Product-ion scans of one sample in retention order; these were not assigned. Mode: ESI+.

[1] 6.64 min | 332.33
over 70%: 332.33 | 30 to 70%: 240.27 / 294.92 / 312.57 / 320.90 | 10 to 30%: 99.75 / 196.03 / 248.92 / 278.61 / 298.92 / 308.91 / 314.21 / 326.92 / 328.22

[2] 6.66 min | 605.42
over 70%: 605.42 | 30 to 70%: 208.09 / 342.82 / 395.33 / 401.88 / 456.81 / 463.75 / 501.11 / 503.08 / 507.81 / 514.76 / 549.77 / 552.80 / 589.10

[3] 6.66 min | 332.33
over 70%: 332.33 | 30 to 70%: 183.03 / 225.38 / 241.28 / 243.91 / 251.91 / 254.88 / 255.10 / 276.92 / 281.03 / 291.12 / 292.54 / 299.91 / 312.94

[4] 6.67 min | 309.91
over 70%: 268.93 / 294.92 | 30 to 70%: 170.92 / 215.53 / 225.89 / 258.91 / 259.92 / 263.88 / 271.92 / 278.90 / 281.90 / 290.89 / 299.90 / 300.92

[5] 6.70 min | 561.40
over 70%: 561.41 | 10 to 30%: 340.90 / 364.86 / 428.86 / 435.25 / 439.08 / 439.31 / 443.34 / 472.30 / 498.48 / 512.29 / 520.81 / 540.81 / 561.47

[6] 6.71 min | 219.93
over 70%: 122.05 / 134.94 / 180.95 / 198.96 | 30 to 70%: 156.98 / 158.96 / 174.65 / 183.92 / 187.03 / 192.45 / 197.48 / 210.99 / 212.92 / 220.14

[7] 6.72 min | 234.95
over 70%: 209.95 / 234.95 | 30 to 70%: 154.98 / 158.93 / 181.94 / 183.91 / 191.94 / 196.96 / 204.94 / 213.92 / 216.91 / 223.93 / 231.95 / 232.94

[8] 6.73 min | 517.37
over 70%: 517.37 | 10 to 30%: 240.05 / 357.31 / 357.87 / 407.94 / 414.80 / 416.70 / 417.50 / 458.35 / 464.83 / 472.82 / 474.59 / 498.16 / 513.79

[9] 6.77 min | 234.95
over 70%: 234.95 | 30 to 70%: 115.96 / 150.91 / 186.93 / 192.09 / 192.44 / 194.00 / 200.59 / 203.10 / 209.95 / 213.94 / 214.46 / 214.61 / 217.19

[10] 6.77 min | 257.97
over 70%: 199.92 / 252.94 | 30 to 70%: 127.28 / 139.11 / 200.93 / 214.92 / 215.00 / 219.95 / 223.94 / 230.93 / 233.95 / 234.94 / 235.95 / 254.96

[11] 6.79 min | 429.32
over 70%: 429.32 | 30 to 70%: 329.39 / 362.88 / 382.87 / 399.86 | 10 to 30%: 154.93 / 335.87 / 366.87 / 378.08 / 381.35 / 388.90 / 398.86 / 403.96 / 423.18

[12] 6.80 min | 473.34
over 70%: 473.34 | 30 to 70%: 200.06 | 10 to 30%: 178.14 / 260.91 / 289.20 / 306.83 / 357.85 / 401.38 / 405.15 / 405.84 / 423.02 / 442.50 / 447.99 / 453.12

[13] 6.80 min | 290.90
over 70%: 107.07 / 270.92 | 30 to 70%: 152.95 / 213.89 / 216.20 / 220.90 / 220.94 / 234.95 / 251.15 / 259.92 / 263.63 / 266.90 / 269.93 / 291.16

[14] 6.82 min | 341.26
over 70%: 341.27 | 30 to 70%: 99.01 / 225.90 / 228.53 / 253.37 / 284.46 / 290.91 / 299.89 / 302.08 / 310.38 / 314.91 / 315.39 / 316.90 / 341.20

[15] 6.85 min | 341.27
over 70%: 341.26 | 30 to 70%: 102.42 / 156.84 / 211.96 / 242.93 / 243.08 / 256.95 / 300.90 / 301.17 / 303.88 / 305.86 / 308.89 / 309.86 / 317.18

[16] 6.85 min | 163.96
over 70%: 125.99 | 30 to 70%: 116.97 / 127.97 / 133.98 / 137.48 / 154.96 / 161.10 | 10 to 30%: 124.99 / 164.13

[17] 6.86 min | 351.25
over 70%: 351.25 | 10 to 30%: 164.92 / 176.89 / 210.13 / 258.92 / 266.97 / 300.91 / 324.12 / 329.06 / 330.39 / 334.06 / 338.86 / 338.90 / 348.74

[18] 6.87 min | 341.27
over 70%: 341.27 | 30 to 70%: 297.89 / 301.89 / 312.22 / 321.39 / 329.89 | 10 to 30%: 140.97 / 220.94 / 261.91 / 272.41 / 274.40 / 278.40 / 299.90 / 341.40

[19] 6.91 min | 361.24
over 70%: 361.24 | 30 to 70%: 244.37 / 299.90 / 326.64 / 331.40 | 10 to 30%: 156.97 / 194.91 / 282.39 / 286.41 / 288.89 / 311.60 / 311.89 / 325.89 / 339.20

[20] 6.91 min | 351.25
over 70%: 236.90 / 289.91 / 320.89 | 30 to 70%: 148.91 / 154.95 / 201.88 / 206.90 / 232.13 / 329.94 / 330.89 / 334.20 / 339.39 / 347.89 / 349.18

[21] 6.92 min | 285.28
over 70%: 268.93 / 269.92 / 285.29 | 30 to 70%: 147.12 / 161.00 / 206.88 / 231.41 / 242.90 / 248.94 / 251.92 / 260.91 / 267.91 / 278.92 / 284.94

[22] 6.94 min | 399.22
over 70%: 399.22 | 30 to 70%: 159.01 / 278.86 / 337.89 / 342.37 / 348.86 / 356.81 / 364.88 / 397.30 | 10 to 30%: 249.03 / 254.95 / 269.18 / 320.94 / 363.88

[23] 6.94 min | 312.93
over 70%: 250.94 / 312.92 | 30 to 70%: 199.74 / 219.93 / 260.91 / 263.07 / 269.64 / 273.43 / 273.88 / 274.94 / 276.91 / 277.91 / 290.91 / 296.59

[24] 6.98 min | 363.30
over 70%: 363.30 | 30 to 70%: 129.10 / 137.09 / 207.01 / 275.40 / 283.01 / 329.90 | 10 to 30%: 159.17 / 227.04 / 236.91 / 251.88 / 282.18 / 296.87 / 363.25

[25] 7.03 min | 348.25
over 70%: 244.91 / 290.90 / 320.91 | 30 to 70%: 208.57 / 220.94 / 233.90 / 255.89 / 269.90 / 273.39 / 283.02 / 293.89 / 309.25 / 313.37 / 327.88

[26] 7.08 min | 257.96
over 70%: 234.95 | 30 to 70%: 99.08 / 183.90 / 194.96 / 197.05 / 198.92 / 200.93 / 206.44 / 216.94 / 228.93 / 257.95 | 10 to 30%: 160.94 / 187.64 / 219.11

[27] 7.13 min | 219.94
over 70%: 162.94 / 170.97 | 30 to 70%: 133.98 / 134.94 / 153.45 / 182.94 / 185.08 / 187.96 / 189.10 / 194.91 / 195.60 / 201.13 / 212.94 / 216.98

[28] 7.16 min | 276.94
over 70%: 234.95 | 30 to 70%: 252.96 | 10 to 30%: 134.94 / 140.95 / 156.38 / 180.97 / 192.94 / 216.93 / 216.94 / 232.93 / 252.92 / 254.95 / 257.96 / 264.40

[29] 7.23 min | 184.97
over 70%: 124.97 / 133.98 / 184.97 | 30 to 70%: 125.99 / 136.95 / 142.98 / 144.00 / 144.96 / 151.46 / 152.95 / 161.96 / 167.00 / 172.97 / 175.96

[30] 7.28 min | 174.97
over 70%: 133.98 / 174.98 | 30 to 70%: 95.09 / 115.50 / 116.98 / 117.57 / 124.97 / 126.00 / 144.08 / 156.97 / 158.00 / 160.10 / 170.97 / 171.46

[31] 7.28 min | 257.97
over 70%: 234.94 / 252.95 | 30 to 70%: 155.92 / 160.50 / 199.09 / 213.22 / 216.93 / 216.95 / 233.93 / 238.45 | 10 to 30%: 157.09 / 173.93 / 202.45 / 209.11

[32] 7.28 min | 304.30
over 70%: 252.93 / 304.29 | 30 to 70%: 227.88 / 237.17 / 238.91 / 245.89 / 255.02 / 263.91 / 281.07 / 281.24 / 281.42 / 291.92 / 294.41 / 302.24

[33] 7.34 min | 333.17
over 70%: 294.92 | 30 to 70%: 105.07 / 234.87 / 260.91 / 268.41 / 272.90 / 291.00 / 293.54 / 297.89 / 298.40 / 309.41 / 319.41 / 327.92 / 328.84

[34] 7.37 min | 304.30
over 70%: 304.30 | 30 to 70%: 103.60 / 136.94 / 227.88 / 254.57 / 256.91 / 260.91 / 261.94 / 263.94 / 267.93 / 270.42 / 279.88 / 284.09 / 286.93

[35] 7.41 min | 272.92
over 70%: 216.95 | 30 to 70%: 97.97 / 194.96 / 197.39 / 221.98 / 228.99 / 243.92 / 246.93 / 248.94 / 261.92 | 10 to 30%: 198.93 / 214.93 / 224.46 / 234.90

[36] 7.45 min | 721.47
over 70%: 721.47 | 30 to 70%: 476.61 / 520.86 / 617.70 / 621.38 / 671.43 | 10 to 30%: 456.17 / 498.32 / 565.70 / 600.25 / 619.36 / 620.79 / 623.10 / 678.74

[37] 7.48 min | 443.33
over 70%: 443.33 | 30 to 70%: 254.17 / 279.92 / 309.17 / 313.82 / 318.99 / 373.64 / 380.86 / 402.83 / 412.64 / 419.19 / 421.23 / 441.26 / 443.39

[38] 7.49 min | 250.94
over 70%: 214.95 / 226.95 / 234.94 | 30 to 70%: 111.26 / 122.03 / 164.92 / 173.41 / 194.91 / 216.95 / 217.94 / 222.02 / 237.67 / 239.93 / 248.94

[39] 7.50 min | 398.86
over 70%: 255.38 / 293.41 / 298.85 / 300.88 / 330.41 / 344.62 / 371.87 / 372.87 / 383.87 / 396.86 / 399.23 | 30 to 70%: 319.88 / 323.84 / 399.09

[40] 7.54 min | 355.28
over 70%: 355.29 | 30 to 70%: 216.92 / 225.19 / 231.95 / 279.12 / 297.91 / 320.86 / 323.88 / 327.88 / 330.22 | 10 to 30%: 145.10 / 210.98 / 243.95 / 291.14

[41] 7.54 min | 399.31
over 70%: 399.31 | 30 to 70%: 234.89 / 272.84 / 274.83 / 293.40 / 295.15 / 300.91 / 329.89 / 330.88 / 358.39 / 366.22 / 375.07 / 379.17 / 383.86

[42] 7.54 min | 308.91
over 70%: 290.90 | 30 to 70%: 191.55 / 206.87 / 247.92 / 260.93 / 261.41 / 263.92 / 265.40 / 265.91 / 266.41 / 269.93 / 275.91 / 301.41 / 307.16

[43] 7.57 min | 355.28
over 70%: 355.29 | 30 to 70%: 144.08 / 203.92 / 277.93 / 297.91 / 300.90 / 314.13 / 324.89 / 332.92 | 10 to 30%: 111.06 / 272.89 / 273.60 / 313.29 / 353.17

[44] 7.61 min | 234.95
over 70%: 198.93 / 201.94 | 30 to 70%: 155.91 / 165.90 / 170.93 / 175.15 / 181.92 / 193.95 / 200.95 / 203.94 / 207.43 / 209.95 / 222.16 / 225.06

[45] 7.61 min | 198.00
over 70%: 174.97 | 30 to 70%: 116.98 / 138.95 / 176.97 / 184.97 | 10 to 30%: 120.95 / 143.56 / 148.94 / 158.00 / 158.95 / 161.13 / 164.13 / 174.49 / 177.07

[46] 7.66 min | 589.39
over 70%: 589.39 | 30 to 70%: 329.88 / 355.84 / 420.34 / 425.21 / 506.91 / 509.28 / 524.77 / 531.93 / 542.77 / 549.77 / 581.69 / 582.26 / 589.53

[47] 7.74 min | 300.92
over 70%: 230.93 | 30 to 70%: 114.67 / 161.78 / 181.48 / 205.01 / 213.89 / 242.90 / 244.42 / 248.94 / 252.93 / 257.26 / 261.12 / 272.89 / 276.11

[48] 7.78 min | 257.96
over 70%: 234.95 / 257.95 | 30 to 70%: 147.10 / 160.78 / 170.95 / 199.11 / 208.43 / 216.14 / 216.93 / 224.96 / 226.95 / 235.94 / 237.14 / 241.08

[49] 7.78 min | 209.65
over 70%: 184.96 | 30 to 70%: 144.00 / 150.91 / 155.92 / 157.95 / 166.95 / 175.95 / 181.97 / 183.14 / 192.45 / 200.64 / 200.96 / 208.04 / 209.88

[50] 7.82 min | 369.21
over 70%: 369.21 | 10 to 30%: 231.14 / 273.34 / 280.94 / 281.94 / 282.21 / 284.88 / 300.88 / 320.89 / 330.02 / 336.90 / 338.89 / 349.87 / 367.36

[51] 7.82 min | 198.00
over 70%: 174.98 | 30 to 70%: 137.95 / 154.85 / 156.96 / 158.97 / 175.97 | 10 to 30%: 114.07 / 126.00 / 139.08 / 143.41 / 154.30 / 155.06 / 161.96 / 174.49

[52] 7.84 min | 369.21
over 70%: 369.21 | 30 to 70%: 341.36 | 10 to 30%: 103.83 / 214.93 / 246.34 / 274.90 / 320.88 / 327.58 / 333.57 / 337.20 / 337.23 / 340.94 / 350.64 / 369.38

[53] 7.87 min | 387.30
over 70%: 387.30 | 30 to 70%: 200.95 / 203.06 / 226.90 / 268.94 / 279.89 / 315.19 / 316.91 / 321.06 / 328.38 / 329.89 / 336.88 / 357.05 / 387.36

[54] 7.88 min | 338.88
over 70%: 311.19 | 30 to 70%: 293.18 / 329.20 | 10 to 30%: 225.91 / 287.61 / 290.90 / 291.11 / 291.87 / 294.35 / 296.03 / 306.05 / 314.20 / 326.91 / 337.10

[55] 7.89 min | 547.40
over 70%: 293.18 / 311.19 | 30 to 70%: 312.20 / 329.20 / 547.40 | 10 to 30%: 255.18 / 277.21 / 299.89 / 397.99 / 416.38 / 417.25 / 462.97 / 468.31 / 545.40

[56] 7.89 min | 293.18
over 70%: 293.18 | 30 to 70%: 110.98 / 169.02 / 220.00 / 224.90 / 232.08 / 237.22 / 245.13 / 255.08 / 263.42 / 269.92 / 271.56 / 273.14 / 274.16

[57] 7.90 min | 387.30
over 70%: 387.30 | 30 to 70%: 293.18 | 10 to 30%: 171.11 / 214.92 / 261.59 / 282.88 / 307.97 / 311.19 / 311.92 / 322.18 / 348.04 / 363.42 / 364.92 / 385.24

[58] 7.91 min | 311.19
over 70%: 311.19 | 30 to 70%: 262.50 / 269.92 / 293.18 | 10 to 30%: 111.08 / 156.96 / 162.00 / 187.91 / 238.37 / 241.94 / 262.06 / 290.91 / 300.40 / 301.05

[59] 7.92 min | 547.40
over 70%: 311.19 | 10 to 30%: 128.59 / 199.59 / 245.96 / 252.88 / 293.18 / 312.19 / 334.81 / 400.17 / 476.79 / 500.48 / 505.14 / 522.89 / 545.37

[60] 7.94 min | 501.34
over 70%: 501.34 | 30 to 70%: 159.75 / 215.17 / 242.15 / 376.82 / 423.83 / 435.88 / 437.85 / 440.80 / 444.33 / 450.13 / 452.80 / 456.20 / 501.28

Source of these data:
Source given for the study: Montastraea annularis
Mass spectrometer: maXis
Sample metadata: method: maXis
Study: M annularis microbial community isolates
